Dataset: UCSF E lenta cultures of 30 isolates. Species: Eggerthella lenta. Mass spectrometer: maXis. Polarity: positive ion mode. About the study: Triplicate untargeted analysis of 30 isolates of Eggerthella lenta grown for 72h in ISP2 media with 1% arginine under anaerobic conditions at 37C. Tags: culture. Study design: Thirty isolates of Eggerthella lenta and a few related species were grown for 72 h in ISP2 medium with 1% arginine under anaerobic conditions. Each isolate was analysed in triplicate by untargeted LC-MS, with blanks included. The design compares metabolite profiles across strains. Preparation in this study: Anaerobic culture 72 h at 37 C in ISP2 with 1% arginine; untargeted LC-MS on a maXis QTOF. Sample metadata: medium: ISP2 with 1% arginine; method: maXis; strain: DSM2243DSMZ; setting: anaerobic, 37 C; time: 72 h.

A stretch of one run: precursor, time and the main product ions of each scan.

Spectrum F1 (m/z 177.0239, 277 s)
76.028:0.46 91.055:0.65 93.036:0.49 93.056:0.45 105.070:0.45 114.952:0.29 116.088:0.54 118.044:0.46 131.070:0.43 132.966:0.45 148.999:1.00 149.022:0.38 159.023:0.41 166.995:0.43 167.012:0.54 169.051:0.42 169.986:0.62 171.001:0.59 174.072:0.48 174.957:0.90 177.028:0.70

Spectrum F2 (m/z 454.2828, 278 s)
244.085:0.05 255.232:1.00 256.238:0.17 374.324:0.04 454.284:0.39

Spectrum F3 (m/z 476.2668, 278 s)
81.070:0.04 102.091:0.25 109.102:0.04 123.116:0.08 128.048:0.05 137.059:0.03 140.915:0.04 142.077:0.04 146.967:0.03 157.016:0.07 168.173:0.08 169.057:0.05 181.053:0.04 190.968:0.04 205.000:0.07 205.084:0.05 222.044:0.08 222.977:0.04 225.052:0.04 228.898:0.04 240.994:0.04 255.062:0.04 255.232:1.00 256.235:0.13 285.068:0.04 286.021:0.04 322.221:0.05 338.074:0.04 338.985:0.05 339.066:0.04 352.298:0.06 353.269:0.04 382.056:0.04 403.670:0.04 428.851:0.04 476.265:0.96

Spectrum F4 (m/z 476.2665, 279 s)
95.087:0.05 97.062:0.08 102.091:0.30 103.096:0.10 122.107:0.04 128.080:0.04 137.056:0.06 146.978:0.05 157.057:0.04 158.151:0.04 175.040:0.05 182.080:0.04 188.968:0.06 192.120:0.05 193.088:0.07 195.098:0.06 201.015:0.07 207.034:0.09 246.874:0.05 254.101:0.05 255.231:1.00 256.026:0.05 256.235:0.19 273.017:0.05 282.141:0.05 301.061:0.04 317.151:0.05 339.073:0.05 345.146:0.05 366.172:0.04 372.042:0.05 393.034:0.05 405.241:0.05 420.202:0.04 474.245:0.08 476.265:0.92

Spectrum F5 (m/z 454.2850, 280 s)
244.089:0.07 255.233:1.00 256.237:0.22 374.327:0.06 454.284:0.35

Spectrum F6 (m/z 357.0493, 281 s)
84.042:0.20 84.962:0.30 108.999:0.22 113.056:0.19 130.998:0.24 141.073:0.22 151.932:0.24 159.052:0.26 163.113:0.20 195.034:0.25 207.040:0.19 219.073:0.21 223.003:0.27 224.992:0.22 248.991:0.38 250.972:0.71 278.967:0.25 281.051:0.74 282.071:0.35 283.048:0.26 284.022:0.18 285.002:0.26 286.014:0.19 288.069:0.24 297.065:0.21 299.032:0.20 299.060:0.77 300.060:0.39 301.044:0.29 324.989:0.73 326.154:0.23 326.987:0.29 341.018:1.00 342.016:0.49 342.991:0.24 355.125:0.20

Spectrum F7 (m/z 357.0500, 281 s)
84.082:0.12 86.099:0.15 91.057:0.41 99.045:0.12 120.087:0.11 130.986:0.12 165.898:0.16 206.011:0.14 206.995:0.19 208.982:0.12 213.150:0.12 223.186:0.14 224.010:0.11 248.946:0.11 248.992:0.19 250.966:0.22 251.093:0.17 268.127:0.12 268.976:0.16 271.125:0.14 281.051:0.32 297.079:0.15 299.066:0.67 301.060:0.14 324.984:0.75 325.988:0.23 341.018:1.00 342.020:0.12 342.995:0.19 343.996:0.20 344.110:0.15 347.141:0.26 348.102:0.12 351.031:0.13 355.123:0.13 357.051:0.12

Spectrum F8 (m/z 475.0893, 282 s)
79.053:0.05 123.045:0.08 123.085:0.06 130.999:0.06 131.985:0.05 133.066:0.12 137.021:0.05 152.076:0.07 157.049:0.05 186.025:0.05 195.099:0.07 201.160:0.08 204.134:0.05 206.980:0.09 208.983:0.05 209.047:0.05 211.969:0.05 226.969:0.06 240.984:0.05 243.135:0.06 251.055:0.06 253.103:0.05 255.225:0.08 264.097:0.07 264.129:0.05 267.091:0.05 283.144:0.08 337.079:0.07 351.124:0.06 370.054:0.05 371.044:0.05 419.083:0.05 430.084:0.05 447.651:0.05 453.110:0.05 475.087:1.00

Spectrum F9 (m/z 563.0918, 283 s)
79.012:0.03 101.054:0.03 123.013:0.02 146.041:0.02 149.038:0.02 149.074:0.02 174.997:0.02 188.972:0.04 193.065:0.03 195.114:0.03 208.962:0.02 223.009:0.02 242.050:0.02 251.090:0.03 292.161:0.02 322.112:0.03 337.071:0.05 346.976:0.03 353.035:0.02 361.092:0.03 379.018:0.02 379.204:0.02 379.297:0.02 387.976:0.03 391.257:0.02 392.998:0.02 403.007:0.03 403.995:0.02 420.002:0.02 482.347:0.02 491.058:0.02 501.032:0.02 509.991:0.02 550.367:0.02 560.139:0.05 563.091:1.00

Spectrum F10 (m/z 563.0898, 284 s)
97.064:0.07 123.042:0.04 136.044:0.03 153.052:0.06 154.050:0.03 161.025:0.03 161.835:0.03 168.098:0.03 181.084:0.03 188.975:0.11 195.036:0.04 197.085:0.04 223.014:0.04 226.994:0.04 231.128:0.03 270.071:0.03 281.084:0.03 283.254:0.03 294.132:0.03 337.084:0.06 338.075:0.04 339.078:0.03 357.017:0.03 366.693:0.03 370.957:0.03 371.039:0.04 403.268:0.03 482.319:0.03 483.338:0.03 491.061:0.04 520.606:0.03 527.136:0.03 534.936:0.03 561.141:0.04 561.259:0.03 563.091:1.00

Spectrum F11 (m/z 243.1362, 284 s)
75.027:0.12 79.052:0.09 93.070:0.11 101.059:0.04 109.062:0.09 123.079:0.11 123.113:0.09 130.983:0.08 132.962:0.11 134.014:0.10 159.028:0.13 171.982:0.12 172.115:0.06 180.116:0.13 185.076:0.12 185.889:0.05 186.138:0.12 188.968:0.07 201.040:0.08 207.176:0.08 210.027:0.09 222.933:0.04 224.060:0.09 226.045:0.06 239.057:0.08 243.140:1.00

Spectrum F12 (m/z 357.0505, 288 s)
84.018:0.10 95.084:0.11 111.038:0.12 114.956:0.10 130.051:0.12 137.085:0.12 151.070:0.10 155.076:0.16 179.034:0.12 194.993:0.10 195.045:0.16 205.004:0.11 212.107:0.11 227.109:0.11 244.042:0.17 248.888:0.16 248.985:0.11 250.985:0.22 254.966:0.15 255.233:0.22 263.074:0.10 264.976:0.13 265.016:0.14 268.003:0.15 281.052:0.13 283.026:0.16 297.087:0.28 299.061:1.00 301.064:0.24 307.151:0.13 324.997:0.25 341.004:0.20 342.997:0.43 344.979:0.11 353.267:0.14 355.154:0.27

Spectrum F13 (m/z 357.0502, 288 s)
91.060:0.40 95.093:0.25 97.063:0.23 99.043:0.28 103.078:0.24 110.075:0.23 121.034:0.20 123.040:0.36 123.086:0.21 127.014:0.25 132.965:0.21 137.098:0.26 140.012:0.26 164.116:0.21 171.035:0.21 176.150:0.20 178.128:0.23 178.998:0.21 186.035:0.23 190.115:0.28 209.076:0.27 218.891:0.27 265.019:0.29 266.994:0.28 281.054:0.45 282.054:0.28 287.002:0.21 293.080:0.26 299.058:0.27 300.067:0.23 317.219:0.20 324.986:0.74 341.020:1.00 341.241:0.21 342.024:0.29 342.996:0.68

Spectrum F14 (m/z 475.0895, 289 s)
100.077:0.05 101.060:0.05 115.081:0.05 119.012:0.04 134.095:0.04 136.074:0.04 136.922:0.04 151.036:0.04 157.084:0.04 183.059:0.04 189.042:0.04 209.077:0.05 211.100:0.05 215.006:0.05 224.100:0.05 243.947:0.05 245.117:0.05 250.159:0.06 262.200:0.04 262.999:0.05 283.042:0.05 299.109:0.05 311.117:0.04 315.254:0.04 339.071:0.04 339.147:0.05 344.026:0.04 352.138:0.04 356.126:0.04 357.154:0.05 371.058:0.06 385.176:0.04 414.173:0.04 472.752:0.04 473.372:0.04 475.092:1.00

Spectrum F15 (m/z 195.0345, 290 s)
75.025:0.28 83.928:0.08 100.075:0.08 111.042:0.10 115.955:0.08 123.090:0.10 130.984:0.18 133.014:0.17 135.049:0.14 139.111:0.07 140.073:0.09 141.136:0.10 148.975:0.11 148.992:0.13 149.046:0.27 149.094:0.08 151.021:0.10 158.032:0.17 163.034:0.16 167.061:0.08 169.036:0.11 169.070:0.11 170.960:0.08 186.031:1.00 191.005:0.11 195.034:0.87

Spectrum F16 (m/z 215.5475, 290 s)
75.027:0.32 76.026:0.15 91.059:0.20 99.047:0.11 105.069:0.13 114.951:0.21 123.083:0.11 131.004:0.13 131.930:0.19 143.001:0.12 155.103:0.10 156.094:0.11 160.990:0.10 177.021:0.12 178.009:0.13 182.104:0.12 186.029:0.77 187.020:0.90 187.108:0.11 193.071:0.11 195.034:0.97 196.025:1.00 198.185:0.17 204.039:0.37 205.034:0.12 206.979:0.17 213.028:0.11 213.081:0.15

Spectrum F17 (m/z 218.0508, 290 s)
114.952:0.08 130.983:0.13 132.978:0.06 144.081:0.08 149.001:0.06 169.009:0.09 170.000:0.17 177.018:0.06 177.108:0.06 178.019:0.16 186.004:0.08 186.031:1.00 187.022:0.18 188.028:0.12 190.948:0.06 195.035:0.47 196.026:0.25 197.027:0.12 201.241:0.06 204.040:0.56 205.044:0.23 210.011:0.07 216.047:0.12

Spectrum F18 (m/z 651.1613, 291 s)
334.065:0.08 337.076:1.00 338.080:0.31 339.077:0.13

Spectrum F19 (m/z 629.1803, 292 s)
80.052:0.04 123.043:0.05 139.010:0.07 167.108:0.05 169.091:0.04 178.970:0.06 189.021:0.04 191.007:0.05 207.034:0.14 208.037:0.04 209.026:0.05 221.118:0.04 223.065:0.22 225.044:0.11 234.977:0.04 248.989:0.13 249.991:0.09 265.020:0.22 266.999:0.19 269.134:0.04 279.983:0.04 281.053:0.69 282.055:0.13 283.031:0.20 284.033:0.04 297.086:0.08 299.062:1.00 300.063:0.29 301.058:0.10 314.953:0.04 315.091:0.37 316.093:0.06 317.099:0.08 322.027:0.04 325.001:0.04 353.034:0.05

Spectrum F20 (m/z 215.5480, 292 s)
75.024:0.17 91.056:0.08 97.066:0.09 114.953:0.12 117.937:0.05 123.089:0.06 130.983:0.14 131.930:0.06 133.928:0.08 139.007:0.06 139.077:0.06 144.032:0.08 149.047:0.10 155.067:0.06 160.940:0.07 163.150:0.06 170.955:0.06 177.022:0.16 178.017:0.07 186.030:1.00 187.018:0.08 191.114:0.07 195.036:0.98 196.022:0.23 197.116:0.06 198.116:0.06 204.040:0.59 207.033:0.06 209.083:0.06 213.041:0.06

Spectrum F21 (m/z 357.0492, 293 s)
75.046:0.37 76.992:0.16 91.055:0.16 105.034:0.17 114.954:0.28 118.952:0.17 123.044:0.27 162.134:0.16 167.040:0.18 168.059:0.15 178.966:0.30 178.993:0.15 182.059:0.18 193.933:0.18 196.036:0.15 197.038:0.19 209.071:0.15 216.979:0.15 225.099:0.16 254.078:0.19 267.003:0.28 268.977:0.37 269.985:0.16 278.976:0.22 281.048:0.28 282.125:0.16 287.108:0.16 299.059:0.47 316.052:0.15 317.194:0.18 324.989:0.89 332.409:0.23 335.062:0.29 341.016:1.00 343.998:0.25 352.002:0.16

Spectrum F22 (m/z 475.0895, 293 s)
98.975:0.04 99.047:0.05 123.038:0.07 127.007:0.03 137.056:0.04 140.024:0.04 146.061:0.04 150.070:0.03 151.049:0.05 157.091:0.04 161.032:0.03 162.995:0.04 179.065:0.04 200.062:0.04 211.086:0.06 216.986:0.04 224.996:0.04 237.152:0.03 244.099:0.05 262.134:0.04 266.951:0.04 285.039:0.04 287.076:0.03 298.118:0.05 304.213:0.04 308.017:0.06 318.685:0.04 355.025:0.05 360.178:0.05 361.030:0.05 373.062:0.04 377.253:0.04 394.084:0.04 473.048:0.07 473.373:0.03 475.089:1.00

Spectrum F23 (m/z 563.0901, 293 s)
97.102:0.04 111.119:0.05 121.065:0.04 125.055:0.04 138.087:0.04 139.009:0.05 139.076:0.04 151.021:0.05 169.131:0.04 198.055:0.04 199.081:0.04 211.068:0.03 213.116:0.05 223.098:0.04 227.957:0.03 248.127:0.04 249.185:0.04 299.075:0.03 311.107:0.04 323.142:0.04 330.066:0.05 353.078:0.03 363.303:0.04 390.058:0.03 391.683:0.04 437.221:0.04 439.926:0.04 446.547:0.06 487.230:0.04 491.044:0.03 493.041:0.03 510.306:0.04 543.745:0.04 560.237:0.04 561.279:0.08 563.092:1.00

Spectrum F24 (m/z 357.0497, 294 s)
84.047:0.30 103.052:0.21 121.103:0.29 123.041:0.26 124.045:0.21 129.054:0.16 137.035:0.23 137.058:0.16 144.079:0.18 166.066:0.17 179.002:0.18 211.031:0.33 213.058:0.19 221.160:0.28 240.080:0.18 250.965:0.30 265.019:0.42 266.014:0.26 266.999:0.47 269.001:0.18 281.014:0.21 281.052:0.24 283.052:0.21 283.115:0.17 294.994:0.18 296.061:0.26 299.064:0.71 300.062:0.41 317.038:0.17 324.988:0.96 326.057:0.17 326.983:0.20 335.069:0.20 341.021:1.00 342.011:0.19 343.017:0.77

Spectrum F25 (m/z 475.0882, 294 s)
95.086:0.03 97.064:0.04 98.057:0.03 112.994:0.03 123.009:0.03 132.104:0.03 135.123:0.03 140.984:0.03 151.072:0.04 158.061:0.04 164.061:0.04 168.170:0.04 171.006:0.03 171.030:0.05 173.111:0.03 177.071:0.04 188.970:0.05 211.101:0.05 212.993:0.04 223.038:0.03 225.118:0.04 268.125:0.04 271.113:0.05 315.101:0.04 336.004:0.05 343.016:0.04 345.161:0.04 368.996:0.04 371.049:0.04 387.144:0.04 388.263:0.04 389.994:0.04 393.048:0.04 451.756:0.04 473.032:0.08 475.089:1.00

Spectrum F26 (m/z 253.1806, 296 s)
75.025:0.10 83.048:0.14 83.082:0.10 84.091:0.13 85.065:0.21 97.066:0.12 97.101:0.09 107.087:0.09 110.973:0.12 114.055:0.10 115.077:0.12 123.041:0.10 124.045:0.13 126.031:0.14 131.001:0.09 132.091:0.13 133.058:0.09 136.068:0.08 137.098:0.10 140.119:0.13 143.085:0.11 149.027:0.12 163.113:0.09 165.094:0.08 170.101:0.08 179.103:0.09 193.090:0.12 197.124:0.09 215.064:0.09 225.186:0.08 227.102:0.16 230.088:0.11 234.970:0.09 236.072:0.14 251.026:0.09 253.178:1.00

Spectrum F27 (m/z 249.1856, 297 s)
114.954:0.07 120.079:0.11 124.090:0.06 125.093:0.12 133.015:0.06 140.957:0.10 146.059:0.07 149.058:0.11 149.089:0.05 155.034:0.07 157.014:0.08 160.994:0.11 167.051:0.11 168.985:0.08 169.011:0.08 175.096:0.07 193.121:0.76 194.126:0.15 206.979:0.04 209.015:0.14 212.071:0.11 218.004:0.17 225.018:0.08 225.041:0.18 227.056:0.07 230.922:0.06 235.781:0.13 237.024:0.14 246.811:0.04 249.187:1.00

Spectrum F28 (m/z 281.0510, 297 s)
81.073:0.09 95.084:0.25 109.066:0.06 120.996:0.07 125.023:0.10 147.084:0.06 165.154:0.06 176.982:0.07 177.028:0.08 178.015:0.06 191.001:0.21 205.016:0.12 207.032:0.06 209.014:0.13 210.010:0.10 221.157:0.06 223.025:0.33 223.051:0.07 225.043:0.08 229.001:0.06 240.021:0.07 243.139:0.08 248.990:0.21 249.980:0.11 251.982:0.07 252.942:0.07 262.985:0.08 265.018:0.20 266.024:0.14 266.997:0.33 268.002:0.12 269.000:0.10 279.123:0.10 279.162:0.07 279.237:0.09 281.053:1.00

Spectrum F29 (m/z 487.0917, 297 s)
75.046:0.03 111.080:0.03 117.071:0.03 123.037:0.03 136.054:0.02 138.000:0.02 138.096:0.02 139.109:0.03 149.094:0.03 153.027:0.02 157.042:0.02 163.073:0.03 163.114:0.04 167.065:0.02 169.103:0.02 195.995:0.03 197.119:0.02 199.080:0.04 209.033:0.03 224.018:0.02 251.974:0.03 256.111:0.03 263.060:0.02 271.099:0.02 281.117:0.02 299.065:0.02 372.050:0.02 376.041:0.02 383.180:0.03 411.677:0.02 419.186:0.04 425.196:0.03 468.204:0.03 485.111:0.08 485.278:0.03 487.094:1.00

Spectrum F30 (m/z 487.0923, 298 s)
75.043:0.01 77.038:0.01 84.079:0.01 91.051:0.01 93.036:0.01 102.028:0.01 113.058:0.01 123.049:0.01 136.086:0.01 139.076:0.01 144.000:0.01 153.063:0.01 190.050:0.01 192.110:0.01 197.072:0.01 206.985:0.01 207.058:0.01 223.065:0.01 224.063:0.01 225.043:0.02 226.063:0.02 227.039:0.01 253.090:0.01 255.118:0.01 255.230:0.01 269.249:0.02 283.110:0.01 305.087:0.01 329.126:0.01 353.035:0.01 370.188:0.01 426.997:0.01 431.089:0.01 462.782:0.01 485.112:0.04 487.094:1.00
